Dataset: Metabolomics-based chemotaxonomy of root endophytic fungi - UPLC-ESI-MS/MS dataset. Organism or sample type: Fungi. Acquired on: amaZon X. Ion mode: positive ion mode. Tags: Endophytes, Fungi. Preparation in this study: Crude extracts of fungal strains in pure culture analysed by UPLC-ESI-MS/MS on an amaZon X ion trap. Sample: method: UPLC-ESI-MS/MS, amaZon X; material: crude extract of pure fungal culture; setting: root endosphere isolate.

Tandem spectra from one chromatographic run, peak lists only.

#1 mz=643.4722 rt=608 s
TALL (30-100%) | 625.406, 624.417
MEDIUM (5-30%) | 641.299, 626.340, 623.327, 609.167, 600.276, 599.210, 349.098
SHORT (0-5%) | 556.267, 537.227, 257.101

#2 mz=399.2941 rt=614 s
TALL (30-100%) | 381.193, 299.107, 199.041
MEDIUM (5-30%) | 380.176, 379.187, 354.185, 353.199, 335.180, 300.121, 296.314
SHORT (0-5%) | 382.259, 363.170, 339.155

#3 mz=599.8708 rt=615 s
TALL (30-100%) | 583.432, 582.379
MEDIUM (5-30%) | 584.378, 581.404, 580.325, 573.806, 565.353, 555.184, 554.162
SHORT (0-5%) | 580.727, 556.897, 412.414

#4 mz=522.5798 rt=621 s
TALL (30-100%) | 504.310, 184.044
MEDIUM (5-30%) | 505.295, 185.069

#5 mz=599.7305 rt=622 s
TALL (30-100%) | 583.371, 582.410, 581.245, 580.333, 555.200
MEDIUM (5-30%) | 564.209, 553.189, 535.164, 534.262, 521.241, 519.356, 518.263, 513.173, 512.210, 511.162, 453.403, 421.225, 169.002

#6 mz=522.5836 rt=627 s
TALL (30-100%) | 504.322, 184.039
MEDIUM (5-30%) | 505.331
SHORT (0-5%) | 506.350

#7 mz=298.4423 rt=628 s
TALL (30-100%) | 280.275, 280.084, 279.142, 278.178, 253.135, 235.897, 225.209, 211.131, 193.084, 170.959, 137.022
MEDIUM (5-30%) | 281.049, 245.178, 221.052, 162.049, 135.084, 101.085

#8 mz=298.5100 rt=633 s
TALL (30-100%) | 295.335, 281.157, 280.112, 279.241, 279.009, 271.039, 268.293, 263.173, 255.261, 241.148, 237.137, 227.074, 223.122, 219.025, 199.896, 159.164, 151.084, 127.022

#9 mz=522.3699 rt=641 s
TALL (30-100%) | 505.323, 504.308, 503.341
MEDIUM (5-30%) | 506.245, 475.459, 441.098, 438.147, 422.209, 398.053, 397.147, 393.155, 391.313, 289.016, 259.085, 241.049, 233.070, 231.138, 183.909

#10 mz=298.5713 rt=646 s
TALL (30-100%) | 279.335, 279.155, 238.991
MEDIUM (5-30%) | 280.259, 268.334, 261.237, 252.303, 243.235, 169.145, 137.014

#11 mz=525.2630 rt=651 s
TALL (30-100%) | 393.146, 295.103, 293.084, 152.034
MEDIUM (5-30%) | 421.179, 407.166, 394.197, 363.172, 361.161, 337.139, 294.079, 293.759, 277.127, 235.118, 181.024, 180.107
SHORT (0-5%) | 509.274, 279.032

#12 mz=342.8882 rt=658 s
TALL (30-100%) | 325.207, 323.204, 307.293, 269.146, 229.147, 227.158, 215.093
MEDIUM (5-30%) | 324.201, 295.332, 273.218, 255.190, 251.166, 237.113, 228.132, 219.101, 201.119, 187.120, 173.097

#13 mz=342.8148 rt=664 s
TALL (30-100%) | 325.202, 323.192, 227.133
MEDIUM (5-30%) | 324.169, 307.187, 305.190, 287.197, 273.086, 269.164, 267.208, 255.131, 247.086, 235.132, 229.146, 219.108, 215.151, 203.124, 173.163

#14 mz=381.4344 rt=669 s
TALL (30-100%) | 363.277
MEDIUM (5-30%) | 364.183, 362.187, 353.241, 347.073, 345.230, 339.165, 338.096, 323.155, 321.025, 304.982, 296.134, 253.097, 229.126, 219.116, 197.066
SHORT (0-5%) | 366.371, 337.157

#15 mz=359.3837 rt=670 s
TALL (30-100%) | 341.226, 323.172
MEDIUM (5-30%) | 342.735, 342.191, 340.832, 340.297, 331.217, 313.222, 296.172, 295.188, 285.151, 268.265, 267.180, 255.105, 237.201, 231.067, 217.115, 213.068

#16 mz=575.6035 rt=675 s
TALL (30-100%) | 455.331
MEDIUM (5-30%) | 496.276, 495.308, 456.342
SHORT (0-5%) | 471.261

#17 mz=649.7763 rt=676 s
TALL (30-100%) | 632.326, 605.442, 481.155, 294.127, 236.049
MEDIUM (5-30%) | 633.213, 631.386, 630.411, 630.097, 597.179, 591.178, 587.250, 511.239, 394.066, 335.304, 272.206, 238.033, 237.147

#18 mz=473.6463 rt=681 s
TALL (30-100%) | 464.772, 454.262, 429.394, 305.135
MEDIUM (5-30%) | 457.155, 456.366, 455.116, 427.147, 426.058, 392.060, 376.178, 367.432, 367.146, 331.053, 304.085, 298.147, 293.136, 206.959

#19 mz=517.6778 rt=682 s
TALL (30-100%) | 499.282, 437.090
MEDIUM (5-30%) | 510.747, 508.178, 498.275, 478.651, 475.178, 456.399, 455.957, 455.081, 435.166, 425.713, 385.241, 349.173
SHORT (0-5%) | 494.460, 453.121, 366.940, 249.084

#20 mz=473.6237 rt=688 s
TALL (30-100%) | 454.344, 445.214, 377.184
MEDIUM (5-30%) | 464.205, 456.237, 455.294, 446.162, 442.708, 430.216, 426.150, 380.317, 378.224, 374.056, 373.147, 305.165, 271.206, 243.084
SHORT (0-5%) | 367.288

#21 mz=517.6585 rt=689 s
TALL (30-100%) | 499.315, 498.308
MEDIUM (5-30%) | 508.772, 501.254, 500.273, 499.014, 497.901, 486.285, 484.253, 478.167, 458.120, 447.334, 437.021, 435.829, 345.252, 344.185, 289.209, 232.063

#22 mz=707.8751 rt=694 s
TALL (30-100%) | 588.376, 587.394
MEDIUM (5-30%) | 663.461, 627.344, 589.416, 525.203
SHORT (0-5%) | 691.409, 690.448, 689.051, 688.197, 468.328

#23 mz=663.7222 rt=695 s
TALL (30-100%) | 549.259, 543.336
MEDIUM (5-30%) | 645.193, 644.429, 618.518, 601.992, 601.539, 594.315, 586.273, 580.161, 551.183, 550.233, 544.362, 533.285, 481.272, 449.152, 336.144, 238.991

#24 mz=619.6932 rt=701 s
TALL (30-100%) | 499.356, 437.222
MEDIUM (5-30%) | 612.273, 602.314, 602.055, 601.154, 600.323, 584.071, 575.280, 540.960, 500.378, 489.261, 419.246, 327.116, 310.265, 239.209, 233.147, 215.147

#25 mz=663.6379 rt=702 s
TALL (30-100%) | 550.237, 549.235, 543.285, 449.252, 336.123
MEDIUM (5-30%) | 661.470, 647.329, 645.243, 644.309, 643.960, 628.420, 607.309, 551.200, 544.386, 481.247, 450.239, 337.136, 218.049

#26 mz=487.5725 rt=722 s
TALL (30-100%) | 484.147, 470.432, 468.241, 467.241, 457.991, 444.334, 443.263, 412.748, 341.397, 310.210, 309.209, 291.147, 247.306, 217.116
MEDIUM (5-30%) | 470.148, 337.116, 208.928, 144.866

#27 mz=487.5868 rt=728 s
TALL (30-100%) | 471.223, 470.305, 469.350, 469.090, 468.412, 467.311, 465.653, 460.208, 453.100, 445.226, 443.317, 440.488, 430.181, 424.089, 407.339, 310.803, 305.239, 272.022

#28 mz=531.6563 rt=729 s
TALL (30-100%) | 513.242, 512.260, 511.286, 323.196, 281.202
MEDIUM (5-30%) | 515.269, 514.273, 495.253, 449.193, 422.227, 420.240, 394.224, 349.136, 324.240, 295.210, 282.284, 280.181, 279.242

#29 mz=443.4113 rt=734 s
TALL (30-100%) | 425.264, 423.311, 300.298, 186.100
MEDIUM (5-30%) | 427.232, 426.227, 424.456, 424.205, 408.294, 407.300, 406.298, 405.251, 395.245, 381.343, 317.210, 301.279, 299.193, 268.147

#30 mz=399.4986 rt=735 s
TALL (30-100%) | 381.229, 380.301, 379.251, 357.142, 339.220, 313.225, 312.208
MEDIUM (5-30%) | 380.030, 356.362, 350.322, 337.142, 311.234, 309.167, 297.109, 271.224, 270.245, 269.183, 147.079
